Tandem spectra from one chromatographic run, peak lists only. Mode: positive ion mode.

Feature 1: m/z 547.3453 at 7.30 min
{103.0736, 8}
{189.0007, 7}
{195.0333, 7}
{222.9343, 8}
{301.1416, 7}
{312.9315, 8}
{329.8875, 8}
{341.2416, 8}
{343.2162, 8}
{351.2065, 9}
{352.8999, 8}
{359.9520, 8}
{362.8159, 8}
{371.2217, 8}
{382.8635, 10}
{383.8911, 8}
{401.9894, 8}
{402.2286, 7}
{431.2694, 7}
{477.4862, 8}
{494.9538, 9}
{547.3446, 100}

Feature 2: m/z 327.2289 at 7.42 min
{100.0843, 11}
{115.0416, 9}
{121.0128, 11}
{131.0561, 9}
{136.0620, 9}
{137.0982, 9}
{181.0510, 9}
{193.1250, 10}
{196.2428, 10}
{197.0986, 10}
{204.9366, 9}
{205.0106, 9}
{207.1224, 11}
{215.1057, 12}
{245.0726, 16}
{262.9940, 13}
{269.1322, 11}
{270.1670, 9}
{275.1301, 11}
{286.3143, 10}
{296.1969, 9}
{327.2292, 100}

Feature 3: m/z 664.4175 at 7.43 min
{87.0580, 10}
{170.0632, 13}
{257.0158, 14}
{295.1338, 11}
{298.9231, 12}
{299.1775, 11}
{339.2101, 10}
{343.2159, 20}
{346.8647, 11}
{349.2495, 13}
{349.8776, 12}
{352.3734, 10}
{355.2152, 17}
{421.8589, 11}
{423.1992, 11}
{425.8288, 13}
{432.0044, 17}
{490.7786, 11}
{608.7403, 12}
{635.4207, 20}
{662.4018, 15}
{664.4124, 100}

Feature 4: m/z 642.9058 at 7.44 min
{117.0912, 13}
{134.1649, 14}
{280.9775, 12}
{299.2806, 12}
{343.2188, 23}
{344.3627, 12}
{353.3706, 13}
{371.2483, 13}
{373.1929, 14}
{374.8922, 12}
{378.8867, 12}
{388.3444, 14}
{392.3109, 16}
{402.9743, 13}
{462.9162, 12}
{463.2927, 12}
{474.9611, 13}
{529.7545, 14}
{613.2906, 13}
{613.4088, 13}
{640.3950, 12}
{642.9036, 100}

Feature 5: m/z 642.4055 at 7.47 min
{165.1043, 11}
{195.0694, 11}
{272.1639, 10}
{278.8988, 10}
{286.3447, 10}
{342.8629, 12}
{343.2332, 14}
{355.8263, 11}
{391.1817, 16}
{447.8610, 10}
{449.8195, 11}
{454.2786, 14}
{460.8399, 11}
{510.8193, 12}
{525.3392, 11}
{544.7759, 15}
{606.8878, 10}
{614.4197, 11}
{622.3976, 11}
{639.3978, 22}
{640.3978, 11}
{642.4044, 100}

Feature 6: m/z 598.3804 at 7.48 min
{86.0971, 5}
{90.9798, 6}
{98.0620, 5}
{116.0738, 4}
{117.0891, 4}
{124.0894, 4}
{129.0543, 6}
{175.0825, 5}
{175.1371, 5}
{234.0306, 5}
{303.1388, 5}
{322.2343, 4}
{324.8554, 5}
{329.1873, 7}
{347.1388, 4}
{359.2432, 4}
{371.2391, 5}
{413.6716, 4}
{569.3697, 7}
{569.8716, 10}
{577.8832, 5}
{598.3775, 100}

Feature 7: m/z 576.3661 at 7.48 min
{87.0432, 12}
{90.9779, 10}
{104.0548, 11}
{129.1040, 11}
{143.1160, 14}
{204.1286, 11}
{210.9797, 11}
{217.0666, 12}
{242.1529, 10}
{295.2466, 11}
{301.1426, 13}
{302.1467, 10}
{321.2323, 12}
{351.2623, 11}
{388.4069, 12}
{441.8481, 12}
{461.3522, 12}
{462.5400, 12}
{547.3622, 12}
{560.8214, 12}
{574.1379, 12}
{576.3643, 100}

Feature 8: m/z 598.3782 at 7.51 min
{86.0990, 7}
{99.0825, 7}
{140.9611, 7}
{152.0518, 6}
{175.0877, 7}
{205.1070, 6}
{244.0935, 10}
{291.2330, 6}
{315.1120, 7}
{335.1400, 6}
{343.2274, 7}
{354.1969, 7}
{355.2303, 7}
{361.1749, 9}
{447.1629, 9}
{526.8439, 6}
{562.3666, 6}
{569.3743, 8}
{591.4237, 6}
{595.3787, 9}
{596.3972, 11}
{598.3817, 100}

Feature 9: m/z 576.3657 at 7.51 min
{86.0961, 7}
{91.0689, 8}
{103.0413, 7}
{119.0700, 8}
{160.0411, 7}
{296.2551, 8}
{297.0974, 8}
{301.1468, 6}
{301.1581, 6}
{305.1800, 7}
{317.1599, 8}
{320.9010, 6}
{373.0393, 7}
{424.8243, 8}
{442.1660, 7}
{468.4976, 7}
{496.1928, 7}
{547.3694, 10}
{550.7825, 6}
{560.3506, 7}
{574.8383, 8}
{576.3643, 100}

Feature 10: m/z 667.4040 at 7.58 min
{158.9755, 7}
{166.1302, 9}
{262.8844, 8}
{300.8855, 7}
{314.0930, 7}
{320.0932, 7}
{343.2201, 7}
{356.2164, 8}
{357.2227, 7}
{375.2080, 8}
{380.9093, 7}
{459.8291, 7}
{493.2436, 8}
{602.7566, 9}
{606.7654, 9}
{629.3753, 8}
{635.4188, 11}
{642.4342, 7}
{663.8736, 7}
{665.4461, 12}
{665.4817, 11}
{667.4019, 100}

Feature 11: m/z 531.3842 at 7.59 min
{173.0969, 9}
{209.1386, 9}
{263.0843, 8}
{290.9312, 8}
{303.8341, 10}
{320.1786, 11}
{336.8928, 8}
{338.8990, 11}
{356.4115, 9}
{360.2046, 12}
{368.7781, 11}
{374.3344, 12}
{376.1713, 9}
{377.8311, 8}
{415.9224, 9}
{433.1291, 8}
{496.3338, 16}
{503.1116, 10}
{503.3212, 9}
{509.1493, 9}
{524.8427, 9}
{531.3870, 100}

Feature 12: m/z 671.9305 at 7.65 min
{86.0943, 13}
{101.0611, 11}
{103.0392, 10}
{117.0928, 12}
{138.1313, 13}
{157.1310, 11}
{169.0975, 13}
{196.1452, 11}
{203.0626, 11}
{205.1016, 11}
{278.9252, 12}
{321.8631, 12}
{345.2300, 11}
{407.1873, 11}
{408.1827, 12}
{504.5124, 11}
{506.2822, 11}
{512.4198, 11}
{563.4133, 11}
{595.3895, 16}
{668.4186, 12}
{671.9225, 100}

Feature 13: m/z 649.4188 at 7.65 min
{224.9063, 72}
{266.1400, 71}
{284.9266, 71}
{292.0748, 100}
{316.1714, 83}
{321.2571, 86}
{323.2341, 82}
{335.2927, 88}
{343.2310, 76}
{354.9042, 87}
{403.1458, 86}
{430.3365, 80}
{436.9102, 78}
{446.7886, 87}
{475.0866, 82}
{517.2507, 91}
{520.7969, 71}
{566.7922, 74}
{614.0093, 87}
{647.2649, 79}
{647.3458, 72}
{647.4332, 92}

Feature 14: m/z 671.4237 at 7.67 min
{117.0912, 9}
{179.0875, 5}
{195.0720, 5}
{207.0537, 6}
{228.0444, 6}
{327.1776, 5}
{343.2605, 6}
{345.2486, 6}
{363.2026, 6}
{391.1855, 5}
{447.2931, 5}
{485.2451, 6}
{558.6953, 6}
{571.8392, 5}
{642.4398, 7}
{642.9175, 8}
{643.4146, 9}
{667.4020, 5}
{668.4029, 10}
{669.4107, 6}
{669.6533, 5}
{671.4257, 100}

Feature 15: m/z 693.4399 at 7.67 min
{117.0912, 7}
{130.0612, 7}
{159.1409, 9}
{160.9088, 7}
{183.0895, 7}
{200.9294, 9}
{320.1322, 7}
{350.8883, 9}
{352.8997, 8}
{360.1894, 9}
{413.8938, 8}
{422.7411, 9}
{440.8456, 8}
{489.7968, 7}
{506.0944, 8}
{550.7870, 8}
{565.1702, 7}
{606.9414, 9}
{664.9272, 16}
{667.4379, 8}
{680.8320, 7}
{693.4410, 100}

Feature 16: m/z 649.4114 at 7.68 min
{100.0823, 5}
{108.0869, 5}
{157.1036, 6}
{164.9331, 5}
{321.2500, 5}
{333.2719, 5}
{335.2451, 5}
{343.2200, 8}
{347.1720, 8}
{377.9430, 6}
{383.1628, 5}
{410.0324, 6}
{422.8883, 5}
{445.1556, 6}
{447.2720, 6}
{474.2638, 5}
{569.2703, 5}
{588.9219, 5}
{620.9371, 6}
{627.7104, 7}
{647.4368, 6}
{649.4142, 100}

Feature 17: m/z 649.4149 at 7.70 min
{87.0469, 6}
{93.0718, 6}
{158.9630, 5}
{300.8818, 6}
{303.0480, 5}
{308.9423, 6}
{315.2179, 5}
{317.2082, 8}
{321.2074, 5}
{331.1162, 6}
{349.2421, 7}
{352.8663, 5}
{387.1737, 6}
{400.8502, 5}
{423.8211, 5}
{450.8151, 7}
{566.4235, 5}
{598.3818, 6}
{620.4127, 11}
{620.8661, 5}
{647.4423, 5}
{649.4113, 100}

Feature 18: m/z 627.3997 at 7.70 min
{99.0805, 8}
{273.1750, 7}
{283.9847, 6}
{296.2004, 6}
{313.2128, 8}
{349.1678, 10}
{361.1814, 8}
{400.0148, 7}
{442.3668, 8}
{457.4705, 6}
{477.2993, 7}
{554.7554, 8}
{567.7017, 7}
{578.7343, 7}
{598.3987, 11}
{599.3985, 8}
{618.8072, 7}
{624.0322, 18}
{624.3779, 10}
{625.0091, 6}
{625.3857, 6}
{627.4000, 100}

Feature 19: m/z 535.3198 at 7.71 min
{108.0860, 13}
{112.0128, 11}
{157.0190, 11}
{167.9982, 11}
{215.0241, 10}
{235.0901, 14}
{243.0819, 10}
{267.1674, 18}
{270.1377, 11}
{285.1753, 33}
{303.1830, 56}
{304.0386, 14}
{321.1909, 11}
{353.6621, 14}
{355.0692, 13}
{367.1765, 11}
{374.9424, 12}
{495.2678, 11}
{496.3257, 19}
{532.3955, 38}
{533.3925, 22}
{535.3244, 100}

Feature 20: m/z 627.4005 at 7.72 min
{103.0413, 6}
{108.0820, 6}
{117.0930, 5}
{152.0544, 5}
{173.1127, 5}
{175.1299, 5}
{177.1090, 5}
{193.1501, 6}
{226.9444, 5}
{313.1981, 5}
{331.9491, 5}
{377.1283, 5}
{411.3381, 6}
{507.4285, 5}
{559.0267, 5}
{598.3986, 7}
{598.8942, 7}
{605.2584, 5}
{623.0478, 5}
{624.3817, 5}
{625.0360, 8}
{627.4000, 100}

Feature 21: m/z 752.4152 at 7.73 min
{86.0972, 43}
{143.0815, 32}
{187.1446, 30}
{189.0865, 28}
{199.1853, 40}
{200.1037, 27}
{201.1244, 74}
{229.1195, 28}
{231.0824, 84}
{244.0941, 100}
{248.1051, 55}
{266.1550, 46}
{284.1637, 94}
{286.1414, 42}
{300.1719, 48}
{315.1277, 39}
{359.1507, 31}
{456.1543, 33}
{457.1523, 49}
{474.1671, 67}
{541.2606, 27}
{553.2242, 27}

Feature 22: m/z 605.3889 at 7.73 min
{104.0508, 7}
{188.0808, 7}
{267.0589, 7}
{291.2196, 7}
{302.1456, 7}
{304.2779, 6}
{316.9039, 6}
{325.2605, 6}
{327.2233, 10}
{348.7075, 9}
{375.1993, 14}
{376.2293, 7}
{402.3520, 9}
{419.8486, 7}
{433.2451, 8}
{472.8236, 6}
{547.6846, 7}
{569.3846, 10}
{576.3782, 18}
{603.3985, 10}
{603.7529, 9}
{605.3857, 100}

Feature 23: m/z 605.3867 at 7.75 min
{147.0706, 6}
{158.9679, 6}
{175.1352, 6}
{183.1382, 7}
{253.0445, 6}
{277.1422, 6}
{302.1488, 5}
{303.1762, 5}
{311.1253, 6}
{313.2050, 10}
{317.1623, 5}
{317.9842, 5}
{375.2446, 5}
{376.2872, 6}
{379.9015, 7}
{421.8265, 6}
{433.2328, 9}
{456.1578, 6}
{465.1263, 5}
{558.3776, 6}
{577.3724, 12}
{605.3860, 100}

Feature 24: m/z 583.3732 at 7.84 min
{197.1071, 8}
{206.0938, 8}
{270.9258, 8}
{278.8956, 8}
{283.0877, 8}
{306.2488, 10}
{313.2130, 13}
{323.1916, 9}
{335.9049, 8}
{389.2420, 9}
{392.0907, 8}
{407.2599, 8}
{455.1351, 9}
{459.2881, 8}
{465.2248, 13}
{512.3214, 10}
{528.3328, 8}
{554.3624, 29}
{555.3552, 10}
{575.5109, 9}
{580.3481, 13}
{583.3737, 100}

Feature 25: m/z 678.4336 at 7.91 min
{145.1003, 5}
{175.1378, 4}
{215.1525, 5}
{217.0168, 6}
{221.0298, 5}
{240.9202, 6}
{289.1233, 4}
{305.2432, 5}
{316.8648, 4}
{327.2237, 8}
{341.2430, 5}
{345.2377, 5}
{351.2497, 30}
{395.8391, 5}
{463.2610, 6}
{586.7773, 5}
{641.6938, 5}
{641.9103, 5}
{642.9282, 5}
{649.4493, 7}
{649.9379, 5}
{678.4325, 100}

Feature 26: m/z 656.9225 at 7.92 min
{99.0805, 5}
{108.0860, 4}
{117.0935, 5}
{129.1054, 7}
{141.1075, 4}
{219.1523, 5}
{258.8325, 4}
{260.2160, 4}
{269.1388, 4}
{276.1864, 4}
{303.1865, 4}
{304.1495, 5}
{327.1454, 5}
{378.3259, 4}
{399.2161, 4}
{402.6752, 4}
{423.2484, 4}
{550.6847, 5}
{576.3981, 5}
{622.4146, 4}
{627.4106, 12}
{656.9219, 100}

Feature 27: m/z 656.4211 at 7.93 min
{87.0432, 4}
{115.0779, 4}
{120.0831, 4}
{189.7858, 4}
{276.1699, 4}
{303.1380, 4}
{319.1905, 4}
{325.8092, 4}
{327.2325, 5}
{331.1958, 4}
{342.2155, 4}
{361.1810, 5}
{371.2464, 4}
{391.2368, 4}
{446.8520, 4}
{462.0656, 4}
{464.7960, 4}
{534.2803, 4}
{546.8706, 5}
{627.4039, 14}
{627.4348, 5}
{656.4217, 100}

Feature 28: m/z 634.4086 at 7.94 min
{117.0160, 7}
{158.9666, 4}
{161.0224, 5}
{218.9363, 7}
{227.0372, 5}
{305.0968, 4}
{309.2184, 5}
{321.2217, 4}
{324.9773, 4}
{351.2455, 5}
{373.2263, 7}
{416.0363, 5}
{433.2343, 5}
{450.7349, 4}
{547.5914, 4}
{597.6915, 6}
{605.3658, 6}
{605.4187, 13}
{605.8898, 4}
{606.8977, 4}
{632.4363, 4}
{634.4064, 100}

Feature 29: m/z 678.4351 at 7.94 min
{117.0881, 7}
{147.0874, 8}
{157.1211, 8}
{211.0895, 7}
{213.0088, 8}
{216.9583, 7}
{224.0251, 9}
{233.1738, 8}
{239.1585, 9}
{240.9171, 11}
{300.8868, 8}
{305.2410, 14}
{337.8788, 7}
{338.1090, 8}
{351.2542, 17}
{352.2462, 8}
{353.2695, 7}
{381.2354, 9}
{403.2179, 7}
{405.2065, 8}
{487.3452, 7}
{678.4330, 100}

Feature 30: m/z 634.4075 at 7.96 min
{116.0804, 5}
{117.0910, 10}
{148.9887, 5}
{151.0193, 6}
{156.9867, 6}
{158.9685, 5}
{181.1261, 5}
{195.1501, 7}
{251.8885, 5}
{262.0795, 6}
{301.1400, 5}
{344.2267, 5}
{354.2871, 8}
{367.2645, 5}
{375.1990, 5}
{389.2501, 5}
{401.2010, 6}
{548.5042, 5}
{605.4008, 9}
{605.8967, 5}
{608.0007, 5}
{634.4097, 100}

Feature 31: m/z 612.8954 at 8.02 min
{149.0492, 15}
{164.9306, 16}
{211.0288, 12}
{217.0695, 16}
{283.1779, 16}
{285.2322, 13}
{303.1103, 13}
{331.2608, 12}
{334.0709, 15}
{414.7599, 13}
{431.0133, 14}
{431.2527, 13}
{447.2890, 12}
{454.9991, 12}
{494.8145, 12}
{503.2899, 12}
{531.2242, 11}
{536.6861, 12}
{583.3890, 34}
{584.4152, 11}
{611.3820, 12}
{612.8930, 100}

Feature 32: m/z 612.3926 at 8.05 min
{85.0993, 15}
{117.0891, 14}
{203.0968, 14}
{218.9393, 12}
{240.9117, 13}
{261.0248, 14}
{279.9988, 14}
{281.1210, 12}
{282.8703, 13}
{288.1405, 14}
{311.1932, 13}
{322.2130, 13}
{337.1374, 12}
{343.2117, 14}
{364.9591, 12}
{426.2557, 15}
{533.3159, 12}
{541.0797, 12}
{583.4023, 15}
{583.8947, 23}
{584.7182, 12}
{612.3954, 100}

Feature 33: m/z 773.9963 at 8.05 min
{99.0804, 11}
{117.0921, 11}
{183.0601, 12}
{216.1333, 10}
{226.9803, 10}
{287.1863, 10}
{291.2195, 10}
{373.2253, 10}
{387.1347, 10}
{401.1847, 11}
{438.8238, 10}
{459.8335, 10}
{465.2204, 10}
{490.9021, 11}
{498.7914, 10}
{528.7577, 10}
{613.7095, 10}
{683.0752, 12}
{701.4811, 11}
{712.3906, 11}
{744.4846, 11}
{773.9959, 100}

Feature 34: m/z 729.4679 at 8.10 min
{108.0880, 7}
{117.0934, 18}
{133.0885, 7}
{144.0748, 6}
{175.1282, 7}
{186.1202, 6}
{229.1268, 6}
{242.1962, 6}
{251.1568, 7}
{259.2036, 7}
{262.1919, 7}
{274.0695, 10}
{293.9363, 6}
{344.1673, 7}
{460.8229, 7}
{461.8007, 8}
{521.1058, 6}
{618.9308, 6}
{653.3792, 6}
{700.9598, 11}
{727.4614, 8}
{729.4661, 100}

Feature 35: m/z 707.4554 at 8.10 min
{108.0984, 5}
{110.0729, 5}
{112.0527, 5}
{118.0945, 6}
{133.0908, 5}
{157.1228, 6}
{165.0941, 5}
{325.2297, 9}
{329.1584, 6}
{336.1161, 5}
{366.1867, 6}
{393.2447, 5}
{447.2849, 6}
{463.2500, 5}
{483.2068, 5}
{563.4326, 5}
{586.8591, 5}
{608.1520, 5}
{667.2072, 5}
{678.4438, 8}
{679.4500, 7}
{707.4542, 100}

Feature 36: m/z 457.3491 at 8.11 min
{107.0386, 8}
{160.0702, 8}
{168.0471, 8}
{171.1929, 7}
{197.0652, 7}
{247.0154, 8}
{270.1867, 9}
{273.1947, 8}
{283.2749, 7}
{321.2038, 6}
{343.2226, 11}
{343.2496, 9}
{352.2205, 7}
{359.1753, 8}
{367.1117, 8}
{374.8384, 8}
{377.1629, 7}
{397.3236, 7}
{413.2352, 9}
{417.2087, 8}
{435.2043, 8}
{457.3484, 100}

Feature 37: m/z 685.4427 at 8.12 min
{82.0751, 3}
{115.0758, 6}
{117.0956, 4}
{151.0852, 3}
{157.1187, 4}
{189.0472, 3}
{222.0625, 3}
{286.9533, 3}
{315.1792, 5}
{344.2412, 3}
{406.2095, 3}
{506.7976, 3}
{530.7574, 4}
{544.2149, 5}
{600.3580, 4}
{612.3167, 3}
{620.4108, 5}
{642.3992, 5}
{648.4851, 4}
{656.4426, 5}
{656.9257, 5}
{685.4404, 100}

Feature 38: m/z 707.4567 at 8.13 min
{84.9142, 5}
{117.0908, 5}
{128.9541, 4}
{164.1046, 4}
{219.1630, 4}
{273.1587, 4}
{302.8855, 7}
{383.2916, 4}
{389.2445, 4}
{403.1183, 4}
{405.2347, 4}
{460.8018, 5}
{461.8436, 4}
{463.2603, 5}
{530.7711, 6}
{622.0248, 5}
{644.0189, 4}
{670.4567, 5}
{678.4431, 5}
{690.8754, 4}
{696.4605, 6}
{707.4539, 100}

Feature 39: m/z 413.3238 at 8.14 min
{82.9455, 12}
{95.0519, 10}
{104.0670, 12}
{119.8915, 10}
{120.9145, 12}
{121.1004, 12}
{142.9365, 13}
{158.9305, 9}
{185.8817, 10}
{201.1636, 10}
{242.0819, 10}
{242.2892, 11}
{249.1478, 10}
{275.1534, 9}
{278.9106, 11}
{281.1177, 10}
{301.8796, 13}
{313.2306, 11}
{339.2187, 16}
{354.2532, 10}
{395.2067, 9}
{413.3231, 100}

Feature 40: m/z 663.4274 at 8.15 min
{117.0918, 4}
{129.1041, 4}
{200.9861, 4}
{263.2716, 5}
{280.1887, 4}
{331.2612, 4}
{336.8748, 5}
{355.7891, 5}
{364.2040, 4}
{374.2424, 5}
{375.2083, 8}
{389.2518, 4}
{391.0759, 4}
{408.2516, 4}
{434.2283, 4}
{510.2268, 4}
{516.3476, 5}
{549.3209, 4}
{634.4240, 7}
{634.9415, 13}
{637.4159, 6}
{663.4270, 100}

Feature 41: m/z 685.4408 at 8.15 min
{115.0737, 4}
{117.0921, 6}
{121.0983, 5}
{199.0013, 4}
{210.0482, 5}
{289.1539, 4}
{303.1729, 4}
{338.2445, 4}
{389.2597, 7}
{405.3687, 5}
{499.2890, 4}
{593.3668, 6}
{609.3297, 5}
{613.9117, 4}
{626.0687, 5}
{626.1333, 4}
{656.5035, 6}
{663.4337, 4}
{682.4003, 5}
{683.2574, 5}
{683.4224, 8}
{685.4438, 100}

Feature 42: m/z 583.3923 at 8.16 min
{115.0759, 10}
{120.9933, 11}
{244.8862, 8}
{278.9223, 8}
{288.9241, 7}
{301.1341, 15}
{315.0347, 10}
{325.2284, 10}
{343.2100, 9}
{350.8343, 8}
{350.9199, 9}
{363.8285, 8}
{365.1265, 8}
{424.8124, 8}
{442.7853, 9}
{472.7892, 8}
{474.8014, 8}
{498.2945, 8}
{513.2264, 9}
{549.8224, 8}
{558.0084, 10}
{583.3888, 100}

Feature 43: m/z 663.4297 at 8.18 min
{100.0803, 6}
{115.0779, 7}
{130.1224, 6}
{135.0852, 5}
{141.1074, 7}
{148.9303, 6}
{157.1235, 6}
{158.9679, 5}
{203.0541, 7}
{233.1069, 6}
{293.1801, 6}
{373.8537, 5}
{400.8938, 7}
{401.2123, 6}
{413.0369, 6}
{634.4237, 5}
{634.9261, 17}
{635.4141, 8}
{635.9404, 6}
{637.4017, 7}
{661.6599, 6}
{663.4260, 100}

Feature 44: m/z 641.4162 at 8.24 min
{91.0613, 8}
{110.0834, 10}
{128.9504, 7}
{165.0149, 8}
{255.1548, 7}
{280.9176, 7}
{331.1822, 8}
{340.2508, 8}
{360.8451, 7}
{389.2248, 8}
{412.8754, 7}
{439.1781, 10}
{447.2606, 10}
{455.3003, 8}
{505.1291, 8}
{534.8226, 8}
{575.3818, 7}
{603.4059, 8}
{612.4066, 12}
{612.9258, 11}
{625.3769, 7}
{641.4145, 100}

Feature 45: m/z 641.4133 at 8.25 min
{106.0741, 13}
{116.0738, 11}
{137.0075, 11}
{183.9757, 14}
{233.1707, 11}
{287.9482, 11}
{320.8690, 10}
{322.8734, 11}
{357.2016, 10}
{371.2458, 14}
{373.2480, 11}
{391.2211, 12}
{442.8142, 11}
{450.8193, 11}
{467.3280, 12}
{560.7272, 11}
{568.3413, 13}
{581.7319, 11}
{583.3969, 12}
{612.4077, 15}
{612.9225, 12}
{641.4202, 100}

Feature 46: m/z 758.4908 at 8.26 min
{80.9533, 9}
{108.0867, 16}
{115.0830, 10}
{120.1179, 9}
{121.0872, 9}
{129.1040, 9}
{201.1224, 10}
{266.1662, 9}
{343.2938, 9}
{361.1787, 12}
{380.9210, 8}
{389.2693, 8}
{443.0360, 8}
{465.7693, 9}
{498.8045, 8}
{555.1488, 8}
{634.7581, 8}
{644.0002, 8}
{652.1602, 9}
{726.7029, 8}
{755.4324, 10}
{758.4858, 100}

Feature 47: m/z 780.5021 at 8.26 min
{82.0084, 10}
{133.0872, 9}
{139.0816, 10}
{157.0812, 8}
{175.1340, 8}
{197.0289, 9}
{217.1132, 8}
{233.1727, 8}
{258.1421, 9}
{266.9094, 8}
{281.1743, 9}
{371.2331, 8}
{385.9660, 9}
{507.1685, 8}
{622.2290, 8}
{679.4377, 9}
{743.9638, 8}
{751.4769, 15}
{751.9865, 12}
{752.0922, 9}
{752.4993, 8}
{780.5010, 100}

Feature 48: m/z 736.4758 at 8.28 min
{89.0579, 8}
{99.0865, 9}
{117.0915, 7}
{129.0995, 11}
{147.0609, 7}
{158.0920, 7}
{160.0477, 8}
{254.1535, 12}
{300.8734, 7}
{343.2461, 9}
{344.2265, 7}
{347.1872, 11}
{351.2476, 7}
{389.2146, 8}
{414.2745, 7}
{466.3232, 7}
{541.3434, 7}
{628.7623, 8}
{698.1418, 7}
{707.4673, 7}
{707.9702, 7}
{736.4750, 100}

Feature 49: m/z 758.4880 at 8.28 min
{86.0999, 5}
{87.0432, 4}
{117.0927, 7}
{129.1108, 4}
{149.0226, 4}
{158.1045, 4}
{176.0308, 4}
{201.1279, 4}
{257.2007, 5}
{279.0483, 4}
{367.1386, 5}
{427.2332, 5}
{497.8373, 4}
{549.3469, 4}
{564.4006, 4}
{582.7410, 6}
{587.5242, 4}
{623.3535, 4}
{682.4105, 5}
{751.5421, 5}
{755.4525, 4}
{758.4888, 100}

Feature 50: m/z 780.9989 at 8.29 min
{103.0401, 17}
{106.9502, 17}
{117.0913, 15}
{163.0773, 15}
{175.1383, 16}
{220.0939, 15}
{233.1739, 16}
{300.8873, 15}
{316.8579, 16}
{327.1668, 16}
{327.1959, 16}
{327.2438, 18}
{330.8957, 16}
{373.2296, 17}
{377.1824, 26}
{438.1873, 16}
{480.8589, 18}
{493.2483, 20}
{511.1926, 16}
{617.3989, 17}
{779.1382, 16}
{781.0026, 100}

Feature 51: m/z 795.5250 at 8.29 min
{117.0870, 10}
{131.0744, 13}
{173.0813, 11}
{174.9353, 9}
{207.1197, 11}
{215.1236, 13}
{215.1494, 12}
{216.9496, 11}
{255.0565, 10}
{363.8701, 12}
{390.9736, 10}
{481.1510, 10}
{489.1376, 10}
{507.3165, 10}
{507.8181, 10}
{596.7929, 12}
{612.7988, 9}
{621.4163, 9}
{779.7154, 11}
{793.1732, 10}
{793.7948, 10}
{795.5219, 100}

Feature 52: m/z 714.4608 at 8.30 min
{99.0766, 4}
{108.0860, 17}
{115.0737, 7}
{175.1299, 8}
{204.1464, 6}
{206.1081, 4}
{209.1013, 4}
{216.1305, 4}
{278.9122, 4}
{296.2005, 4}
{309.2290, 4}
{353.2362, 4}
{361.2053, 5}
{380.8770, 4}
{639.2737, 6}
{671.7236, 5}
{682.6805, 4}
{685.4677, 4}
{686.4601, 4}
{691.4033, 4}
{711.4254, 7}
{714.4626, 100}

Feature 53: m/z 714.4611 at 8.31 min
{87.0469, 10}
{108.0835, 5}
{117.0931, 5}
{175.1340, 5}
{204.1549, 5}
{221.0032, 4}
{283.0877, 4}
{313.2059, 4}
{338.8612, 4}
{373.2260, 6}
{401.2166, 4}
{444.9882, 5}
{447.2892, 7}
{475.2908, 5}
{502.2961, 4}
{527.7526, 4}
{596.4044, 5}
{600.7672, 5}
{685.4551, 5}
{711.4307, 6}
{712.4382, 6}
{714.4633, 100}

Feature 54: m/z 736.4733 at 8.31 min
{108.0866, 8}
{117.0910, 8}
{120.0831, 5}
{186.1284, 5}
{215.1467, 6}
{217.0579, 6}
{231.0818, 8}
{301.1408, 5}
{343.2239, 5}
{344.1689, 6}
{390.2192, 7}
{426.7977, 5}
{478.9600, 5}
{560.2992, 6}
{609.4128, 6}
{652.4245, 6}
{679.1168, 6}
{707.4625, 11}
{707.9696, 13}
{734.1121, 7}
{734.8987, 6}
{736.4753, 100}

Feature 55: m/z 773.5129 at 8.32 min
{117.0902, 8}
{118.0937, 9}
{131.0653, 9}
{158.1395, 8}
{187.0788, 9}
{195.1555, 9}
{196.8393, 10}
{226.9520, 9}
{240.9296, 9}
{253.1298, 10}
{327.0053, 9}
{377.1707, 11}
{389.2544, 12}
{582.0054, 8}
{638.6911, 9}
{644.0226, 8}
{727.4161, 9}
{736.4821, 17}
{743.4924, 8}
{769.9832, 14}
{771.4816, 10}
{773.5123, 100}

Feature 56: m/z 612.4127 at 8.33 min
{99.0786, 5}
{117.0913, 4}
{134.0913, 4}
{135.1131, 4}
{201.1016, 4}
{243.2246, 4}
{292.2212, 4}
{302.1490, 4}
{307.2222, 5}
{325.2140, 5}
{331.1706, 4}
{339.9283, 5}
{371.2319, 5}
{389.2458, 6}
{403.2340, 4}
{428.9978, 5}
{487.3348, 5}
{505.3317, 6}
{556.7309, 5}
{582.3796, 4}
{597.3127, 4}
{612.4120, 100}

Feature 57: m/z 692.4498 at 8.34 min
{97.0625, 5}
{108.0902, 6}
{117.0935, 5}
{133.0964, 7}
{144.0772, 5}
{158.9681, 6}
{186.1284, 6}
{188.1026, 5}
{226.9530, 6}
{273.1653, 5}
{295.1682, 5}
{360.3293, 5}
{377.2133, 5}
{413.3080, 5}
{432.2733, 5}
{448.8210, 5}
{455.2369, 6}
{464.7319, 5}
{633.2417, 5}
{663.4395, 8}
{664.4412, 6}
{692.4489, 100}

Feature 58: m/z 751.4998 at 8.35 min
{86.0962, 10}
{104.0569, 8}
{129.1022, 8}
{189.0866, 10}
{201.1236, 14}
{222.1248, 9}
{231.0787, 15}
{244.0921, 10}
{284.1592, 14}
{286.1425, 9}
{291.2332, 8}
{298.1006, 11}
{315.1261, 9}
{418.8227, 9}
{485.2893, 9}
{714.4655, 9}
{714.9767, 16}
{747.9169, 10}
{747.9623, 9}
{749.4990, 18}
{749.5431, 9}
{751.4966, 100}

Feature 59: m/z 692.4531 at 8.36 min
{82.9457, 6}
{99.0828, 6}
{115.0740, 4}
{117.0938, 4}
{151.0660, 4}
{164.9184, 4}
{175.1375, 7}
{226.9480, 4}
{289.2019, 5}
{300.9381, 5}
{314.3300, 4}
{319.0209, 4}
{328.2469, 4}
{335.1774, 4}
{426.9221, 4}
{433.2504, 5}
{491.2868, 4}
{603.4761, 4}
{618.5469, 5}
{663.4516, 13}
{663.9503, 5}
{692.4516, 100}

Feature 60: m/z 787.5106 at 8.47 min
{87.0433, 8}
{99.0826, 11}
{131.0664, 6}
{157.1014, 7}
{175.1346, 7}
{186.1395, 8}
{198.7769, 5}
{239.1281, 5}
{331.1819, 6}
{341.2238, 5}
{346.7839, 6}
{367.2739, 6}
{447.2856, 7}
{490.8412, 6}
{505.2908, 6}
{505.3266, 5}
{530.3413, 5}
{538.4755, 5}
{623.3655, 7}
{653.4464, 5}
{780.6270, 5}
{787.5099, 100}

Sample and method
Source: Mus musculus
MS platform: maXis
Study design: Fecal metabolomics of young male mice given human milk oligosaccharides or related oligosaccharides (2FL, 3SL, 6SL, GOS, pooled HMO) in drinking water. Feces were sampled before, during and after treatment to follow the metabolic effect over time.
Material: feces
Method: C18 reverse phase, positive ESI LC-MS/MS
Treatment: 2FL in drinking water
Time: day of treatment: d2
Treatment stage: Treatment
